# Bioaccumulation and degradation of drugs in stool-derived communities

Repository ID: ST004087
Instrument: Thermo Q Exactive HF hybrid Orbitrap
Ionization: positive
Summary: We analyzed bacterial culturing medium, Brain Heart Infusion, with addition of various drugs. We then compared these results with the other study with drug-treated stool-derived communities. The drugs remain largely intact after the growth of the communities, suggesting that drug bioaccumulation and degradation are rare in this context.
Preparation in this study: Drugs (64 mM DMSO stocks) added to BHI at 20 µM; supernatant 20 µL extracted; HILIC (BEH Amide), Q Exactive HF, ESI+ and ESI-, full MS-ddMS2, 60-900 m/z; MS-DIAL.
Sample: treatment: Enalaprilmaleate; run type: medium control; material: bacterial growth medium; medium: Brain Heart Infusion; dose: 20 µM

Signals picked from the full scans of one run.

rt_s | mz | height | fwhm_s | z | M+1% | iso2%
42 | 149.071 | 2.7e6 | 3 | - | - | -
42 | 154.086 | 2.4e6 | 13 | - | - | -
42 | 217.977 | 2.2e6 | 8 | - | - | -
42 | 305.171 | 1.6e6 | 9 | - | - | -
42 | 108.045 | 1.2e6 | 4 | - | - | -
42 | 236.095 | 1.2e6 | 4 | - | - | -
42 | 188.092 | 1.1e6 | 4 | - | - | -
42 | 204.087 | 9.6e5 | 4 | - | - | -
42 | 495.125 | 7.0e5 | 2 | - | - | -
42 | 421.244 | 5.8e5 | 2 | - | - | -
42 | 128.514 | 2.7e6 | 6 | - | - | -
42 | 207.186 | 2.2e6 | 5 | - | - | -
42 | 229.155 | 1.2e6 | 9 | - | - | -
42 | 383.254 | 1.0e6 | 3 | - | - | -
42 | 218.976 | 7.7e5 | 3 | - | - | -
42 | 273.181 | 4.8e5 | 3 | - | - | -
43 | 209.944 | 6.5e5 | 4 | - | - | -
43 | 177.102 | 6.0e5 | 7 | - | - | -
43 | 227.139 | 3.8e6 | 6 | - | - | -
43 | 128.071 | 1.9e6 | 4 | - | - | -
43 | 168.063 | 1.7e6 | 2 | - | - | -
43 | 208.097 | 1.1e6 | 4 | - | - | -
43 | 278.015 | 5.7e5 | 2 | - | - | -
43 | 282.145 | 3.5e5 | 5 | - | - | -
44 | 122.097 | 3.6e6 | 4 | - | - | -
44 | 213.102 | 1.3e6 | 2 | - | - | -
44 | 199.975 | 1.2e6 | 3 | - | - | -
44 | 112.018 | 4.7e5 | 7 | - | - | -
44 | 173.129 | 3.9e6 | 5 | - | - | -
44 | 370.234 | 1.0e6 | 6 | - | - | -
44 | 301.048 | 9.8e5 | 4 | - | - | -
44 | 263.999 | 9.7e5 | 2 | - | - | -
44 | 132.066 | 6.9e5 | 2 | - | - | -
44 | 227.011 | 6.0e5 | 2 | - | - | -
44 | 296.033 | 5.1e5 | 2 | - | - | -
44 | 124.076 | 3.9e6 | 10 | - | - | -
44 | 146.980 | 3.0e6 | 32 | - | - | -
44 | 241.170 | 1.7e6 | 4 | - | - | -
44 | 201.123 | 1.6e6 | 5 | - | - | -
44 | 259.165 | 1.3e6 | 8 | - | - | -
